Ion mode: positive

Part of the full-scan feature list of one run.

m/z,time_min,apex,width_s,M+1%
215.025,0.87,1.5e2,3,-
252.983,0.88,6.1e1,4,-
455.124,0.90,6.5e2,3,-
138.058,0.90,3.0e2,2,-
457.122,0.90,1.0e2,4,-
293.069,0.91,8.2e2,2,-
263.023,0.92,4.4e2,8,-
116.071,0.92,4.3e2,2,-
543.138,0.93,5.2e2,3,-
335.072,0.93,3.5e2,2,-
325.118,0.93,3.2e2,2,-
490.189,0.93,2.0e2,3,-
349.085,0.93,1.1e2,3,-
545.141,0.93,9.6e1,2,-
279.055,0.93,5.9e1,3,-
247.054,0.93,5.8e1,8,-
261.044,0.93,5.7e1,3,-
348.076,0.94,7.3e2,2,-
276.126,0.94,4.6e2,3,-
365.112,0.94,4.4e2,3,17
723.205,0.94,3.9e2,3,-
127.044,0.94,1.8e2,4,-
484.125,0.94,1.2e2,3,-
738.161,0.94,1.1e2,4,-
123.060,0.94,1.0e2,3,-
527.162,0.94,4.7e1,3,-
1408.439,0.94,4.7e1,2,-
382.091,0.95,7.2e2,4,-
383.089,0.95,6.0e2,4,-
576.104,0.95,5.9e1,3,-
365.117,0.96,4.1e2,5,19
797.144,0.96,8.6e1,5,-
460.213,0.96,1.8e2,3,-
859.136,0.96,7.8e1,5,-
455.029,0.96,4.7e1,4,-
118.090,0.97,1.6e2,4,-
210.949,0.97,5.1e1,4,-
553.063,0.97,4.8e1,3,-
277.036,0.98,8.4e1,5,-
277.041,0.99,8.1e1,6,-
242.998,1.12,1.7e2,7,-
169.019,1.13,5.8e1,10,-
276.129,1.22,5.3e1,5,-
381.087,1.28,1.1e2,6,-
152.061,1.29,5.8e1,4,-
118.089,1.30,1.6e2,3,-
348.078,1.32,6.9e2,3,17
277.041,1.32,7.6e1,3,-
141.964,1.35,5.2e1,22,-
133.037,1.40,7.3e1,6,-
150.063,1.43,1.3e2,6,-
242.998,1.48,1.6e2,8,-
141.024,1.50,5.3e1,7,-
169.017,1.51,1.8e2,8,-
405.997,1.51,5.1e1,6,-
227.027,1.51,5.0e1,5,-
113.027,1.51,6.0e1,7,-
449.985,1.52,6.5e1,3,-
143.039,1.52,6.3e1,8,-
125.027,1.52,4.9e1,7,11
393.993,1.55,1.6e2,6,-
437.982,1.55,1.3e2,5,-
139.007,1.55,1.2e2,8,-
438.992,1.55,9.5e1,7,-
111.012,1.55,4.7e1,6,-
129.022,1.56,1.5e2,7,-
141.964,1.63,6.8e1,5,-
123.047,1.78,3.1e2,5,-
514.143,1.79,4.8e1,3,-
322.097,1.80,1.7e2,5,40
643.183,1.80,1.1e2,4,-
322.596,1.80,6.0e1,4,52
330.069,1.81,8.3e1,4,-
229.163,1.85,5.1e1,5,-
183.091,1.87,9.9e1,3,-
182.083,1.88,6.1e2,4,-
165.058,1.88,4.3e2,4,-
136.079,1.88,2.3e2,4,13
101.027,1.88,1.1e2,4,-
147.049,1.88,7.5e1,4,-
166.064,1.88,5.7e1,4,-
307.088,1.89,1.7e2,4,22
346.068,1.89,8.8e1,4,-
408.006,1.89,6.8e1,3,-
289.979,1.89,6.2e1,5,-
269.169,1.89,5.4e1,4,-
348.080,1.95,1.9e2,3,-
132.104,1.96,4.4e2,3,-
269.116,1.98,3.2e2,4,-
136.065,1.99,2.8e2,3,-
152.062,2.05,8.7e1,2,-
133.111,2.05,8.1e1,3,-
346.122,2.11,7.2e1,2,-
261.152,2.19,9.0e1,3,-
568.148,2.20,9.4e1,2,-
113.970,2.22,5.6e1,16,-
160.085,2.26,4.7e1,4,-
538.137,2.30,1.4e2,3,-
141.965,2.33,8.2e1,54,-
247.138,2.46,7.3e1,3,-
120.079,2.55,7.0e2,2,-
167.096,2.55,1.7e2,4,-
121.089,2.55,1.4e2,3,-
158.967,2.62,4.6e1,15,-
384.123,2.64,1.2e2,3,-
217.113,2.66,6.1e1,3,-
195.129,2.66,6.1e1,4,-
220.124,2.71,3.2e2,3,-
219.140,2.73,1.5e2,3,-
113.970,2.73,5.9e1,30,16
158.965,2.75,4.7e1,7,-
203.147,2.86,1.0e2,3,13
233.156,2.86,8.4e1,3,-
281.110,2.87,8.9e1,3,-
113.969,2.90,5.7e1,6,-
474.182,2.92,2.9e2,3,29
158.967,2.96,5.0e1,10,-
141.964,3.03,7.7e1,8,-
501.139,3.05,8.6e1,2,-
231.178,3.08,6.1e1,4,-
229.161,3.10,6.0e1,8,-
188.070,3.20,7.2e2,3,-
205.102,3.20,3.6e2,3,-
189.080,3.20,1.4e2,3,-
206.110,3.20,6.2e1,3,-
307.177,3.23,7.3e1,3,-
561.258,3.26,8.7e1,3,-
261.150,3.34,6.2e1,3,-
147.050,3.42,5.5e1,4,-
141.965,3.46,8.5e1,44,-
158.967,3.47,5.2e1,13,-
611.164,3.50,4.7e1,2,-
581.156,3.60,3.1e3,4,30
563.151,3.60,5.7e1,2,-
613.150,3.61,6.8e1,3,-
693.093,3.61,6.0e1,3,-
579.141,3.61,5.3e1,4,-
438.200,3.63,5.6e1,3,-
177.061,3.64,1.3e2,4,10
158.969,3.65,5.2e1,16,-
449.120,3.66,5.3e1,3,-
141.965,3.75,8.0e1,28,-
595.171,3.78,1.7e2,5,-
265.164,3.78,6.8e1,2,-
595.179,3.79,1.6e2,3,-
583.170,3.80,2.8e2,6,-
580.154,3.81,8.4e1,5,-
584.165,3.81,6.5e1,6,-
581.156,3.86,3.3e3,3,30
613.151,3.86,8.3e1,7,-
1161.315,3.86,6.4e1,2,-
634.072,3.86,5.3e1,4,-
245.194,3.86,1.4e2,3,-
563.154,3.86,5.3e1,5,-
1145.321,3.87,4.7e1,3,-
565.160,3.88,3.9e3,3,35
547.156,3.88,1.1e2,3,-
233.092,3.89,1.0e2,3,-
449.119,3.92,1.1e2,3,-
209.159,3.92,4.7e1,3,-
610.162,3.92,1.2e2,4,-
665.087,3.92,9.8e1,4,-
1275.249,3.92,5.0e1,2,-
611.168,3.93,4.2e3,3,36
609.154,3.93,5.3e1,4,-
757.238,3.97,5.8e1,2,28
595.175,3.99,2.1e2,3,20
337.068,4.00,6.3e1,3,-
158.968,4.01,4.7e1,15,-
565.161,4.06,3.0e3,4,31
245.192,4.07,1.5e2,3,-
727.215,4.07,9.0e1,4,-
730.063,4.08,1.3e2,3,59
437.998,4.08,9.1e1,3,-
340.084,4.08,4.3e2,4,-
449.115,4.11,1.3e3,3,27
566.168,4.15,1.7e3,4,22
547.155,4.15,1.8e2,3,30
587.143,4.16,5.0e1,4,-
181.055,4.19,4.8e1,2,-
158.970,4.20,4.8e1,7,19
158.966,4.23,5.8e1,11,-
141.965,4.24,8.7e1,7,-
236.189,4.26,3.6e2,3,-
596.180,4.28,2.5e3,4,24
433.124,4.28,2.4e2,3,21
1242.249,4.28,1.1e2,2,83
650.103,4.28,4.8e1,4,-
617.164,4.29,6.0e1,5,-
480.235,4.34,5.0e2,3,-
239.136,4.36,4.7e1,2,-
565.167,4.38,1.4e2,3,-
757.209,4.39,2.6e3,3,37
484.245,4.39,5.4e1,4,-
179.079,4.39,4.7e1,4,-
647.172,4.41,5.2e1,3,39
626.190,4.41,2.0e3,4,26
787.219,4.41,2.0e3,3,40
678.103,4.41,1.2e2,3,-
1303.264,4.41,4.7e1,2,-
482.249,4.42,3.1e2,4,25
463.136,4.42,1.1e2,3,-
679.103,4.42,1.1e2,3,34
819.199,4.42,5.4e1,3,-
480.234,4.46,4.3e2,3,29
611.178,4.48,1.6e2,3,38
653.146,4.52,1.0e2,3,-
683.158,4.52,5.3e2,3,33
113.970,4.53,6.2e1,101,-
332.229,4.53,4.6e1,3,-
319.090,4.54,1.4e2,4,-
279.178,4.54,8.1e1,4,-
433.125,4.55,3.7e2,3,21
757.210,4.57,4.7e1,4,-
339.082,4.63,1.5e2,3,16
669.177,4.64,1.4e2,4,-
358.155,4.64,9.0e1,4,-
503.200,4.65,5.8e2,4,31
323.141,4.65,1.3e2,3,22
538.242,4.65,1.1e2,2,-
520.202,4.65,1.0e2,3,39
595.180,4.65,5.5e1,11,-
312.136,4.65,5.3e1,2,-
147.050,4.68,1.7e2,3,-
165.062,4.68,4.7e1,4,-
147.048,4.68,1.7e2,5,14
463.134,4.71,4.0e2,3,29
449.118,4.73,7.8e2,3,23
339.085,4.74,6.8e1,3,-
321.066,4.75,5.6e1,4,-
479.129,4.76,8.4e1,3,-
141.965,4.80,1.0e2,31,-
147.049,4.84,9.6e1,4,-
375.021,4.84,4.9e1,4,-
801.239,4.85,3.9e3,3,36
741.217,4.85,3.6e3,3,36
331.089,4.85,9.0e1,4,-
493.148,4.86,1.1e2,4,-
177.062,4.86,5.9e1,5,-
771.222,4.87,7.6e3,3,33
775.238,4.87,5.8e1,3,-
825.147,4.88,8.9e1,3,38
655.200,4.90,1.7e2,2,29
385.137,4.90,4.6e1,4,-
141.965,4.95,9.6e1,12,-
579.182,4.96,1.3e2,3,-
182.196,4.97,8.2e1,4,-
158.968,5.00,6.4e1,54,-
639.203,5.03,9.0e2,3,31
569.322,5.05,5.5e1,4,30
609.195,5.06,2.9e2,4,28
578.178,5.08,7.3e1,5,-
577.167,5.09,2.7e2,4,-
625.192,5.11,1.9e2,3,-
741.215,5.12,3.4e2,3,44
317.043,5.12,5.1e1,5,-
595.187,5.14,7.4e1,5,-
801.232,5.15,6.8e1,3,-
771.226,5.16,2.8e2,4,37
353.099,5.23,1.8e2,7,-
859.206,5.25,2.7e2,3,44
588.091,5.28,8.0e1,5,25
494.144,5.29,1.2e3,4,26
985.275,5.29,7.1e2,3,47
492.135,5.29,8.8e1,4,-
955.264,5.30,9.3e1,3,-
829.202,5.30,7.1e1,4,-
331.091,5.30,6.9e1,3,-
592.071,5.30,5.8e1,4,-
463.133,5.32,7.9e2,4,24
191.154,5.34,5.6e1,4,-
158.967,5.45,6.9e1,25,-
831.242,5.50,1.0e2,4,-
493.144,5.51,1.7e2,4,26
689.222,5.52,2.8e2,4,34
801.231,5.56,6.3e1,4,-
128.957,5.60,5.0e1,41,-
141.964,5.62,1.1e2,17,-
659.212,5.63,8.9e1,4,43
801.239,5.67,1.3e2,5,-
689.223,5.71,3.2e2,4,40
689.215,5.72,3.0e2,3,42
411.050,5.76,1.8e2,4,-
141.963,5.89,8.6e1,7,-
113.969,6.03,7.3e1,110,-
689.221,6.13,5.9e1,7,34
128.959,6.21,4.7e1,5,-
155.007,6.24,4.9e1,11,-
481.328,6.30,4.6e1,3,-
141.965,6.39,1.3e2,54,-
111.023,6.52,6.2e1,66,-
158.968,6.58,8.4e1,27,-
128.957,6.59,4.9e1,25,-
130.973,6.59,4.6e1,31,-
113.969,6.93,7.4e1,18,-
331.089,7.04,3.6e2,7,-
158.967,7.06,8.0e1,16,-
128.955,7.06,5.1e1,9,-
527.164,7.08,1.4e2,7,-
711.384,7.12,2.9e2,2,35
266.068,7.12,8.4e1,8,-
715.393,7.12,6.0e1,3,-
275.206,7.13,6.4e2,6,21
293.218,7.13,4.2e2,6,-
710.380,7.13,3.7e2,4,-
351.223,7.13,2.8e2,4,-
364.146,7.13,1.9e2,4,23
195.144,7.13,1.7e2,7,-
383.163,7.13,1.1e2,5,22
149.138,7.13,7.0e1,6,-
364.142,7.15,1.9e2,8,24
158.968,7.26,7.1e1,9,-
527.167,7.26,8.0e1,5,-
128.957,7.26,4.6e1,16,-
113.969,7.32,7.6e1,41,-
155.005,7.37,4.6e1,6,-
130.973,7.41,4.9e1,24,-
128.957,7.51,4.9e1,8,-
714.411,7.54,3.9e2,4,66
295.234,7.54,3.8e2,6,20
277.224,7.54,2.3e2,6,-
353.238,7.54,2.1e2,6,-
717.417,7.54,1.5e2,3,42
385.178,7.54,1.3e2,6,-
149.136,7.54,9.1e1,3,-
266.069,7.54,8.7e1,7,-
387.177,7.54,7.1e1,11,-
278.231,7.54,6.0e1,5,-
507.372,7.54,6.0e1,3,27
195.144,7.55,2.7e2,7,-
307.099,7.55,8.8e1,7,28
366.157,7.55,8.5e1,6,-
307.094,7.56,8.9e1,10,27
141.963,7.58,8.6e1,7,-
149.139,7.58,6.6e1,7,-
179.148,7.64,2.2e2,7,-
269.094,7.64,5.8e1,9,-
161.138,7.65,1.6e2,7,16
598.328,7.65,1.3e2,4,47
197.159,7.65,6.8e1,4,-
482.247,7.65,6.3e1,6,-
113.967,7.71,5.3e1,5,-
113.970,7.84,7.1e1,20,-
141.965,7.86,1.3e2,90,-
567.327,7.89,8.5e1,5,-
301.263,7.89,4.7e1,10,-
549.316,7.90,1.7e2,8,-
128.959,8.02,5.2e1,10,-
113.970,8.12,6.2e1,2,-
113.968,8.17,6.8e1,7,-
158.968,8.19,8.5e1,61,-
113.971,8.21,6.8e1,6,-
128.957,8.37,5.2e1,70,-
186.966,8.38,5.1e1,15,-
113.969,8.43,7.2e1,25,-
141.964,8.44,1.2e2,48,-
112.020,8.57,5.1e1,36,-
113.969,8.82,7.5e1,64,-
158.968,8.93,7.5e1,27,-
409.172,9.00,8.6e1,5,-
267.131,9.01,5.7e1,3,-
387.189,9.01,5.2e2,20,32
466.233,9.01,7.7e1,10,33
404.216,9.01,6.0e1,6,-
121.071,9.01,5.5e1,7,15
105.075,9.02,7.1e1,16,-
404.225,9.02,5.5e1,6,-
474.259,9.03,5.8e1,10,-
418.231,9.04,1.2e2,21,-
121.068,9.05,4.7e1,8,-
432.246,9.06,1.2e2,9,-
474.264,9.15,4.7e1,9,-
409.170,9.17,6.8e1,7,-
432.246,9.26,9.9e1,5,-
409.174,9.26,6.3e1,4,-
158.966,9.45,6.8e1,6,-
141.964,9.46,1.1e2,33,-
158.967,9.74,6.2e1,22,-
158.969,9.86,6.1e1,35,-
113.969,9.91,6.1e1,45,-
141.965,9.92,1.1e2,18,-
141.966,10.21,9.7e1,91,-
353.279,10.22,6.9e1,16,-
158.965,10.41,5.0e1,9,-
730.298,10.46,6.9e1,6,-
699.369,10.48,6.4e1,4,-
353.277,10.50,1.7e2,10,-
113.971,10.56,5.9e1,6,-
476.287,10.59,8.5e1,12,-
518.337,10.60,2.2e2,5,-
518.332,10.64,2.2e2,7,35
112.020,10.65,7.7e1,91,-
694.414,10.72,4.7e1,11,-
353.282,10.75,8.7e1,10,-
113.969,10.80,6.1e1,24,-
476.291,10.82,4.7e1,5,-
277.224,10.85,1.3e2,23,-
333.253,10.98,5.9e1,5,-
113.970,11.07,5.3e1,53,-
478.303,11.11,7.6e1,10,-
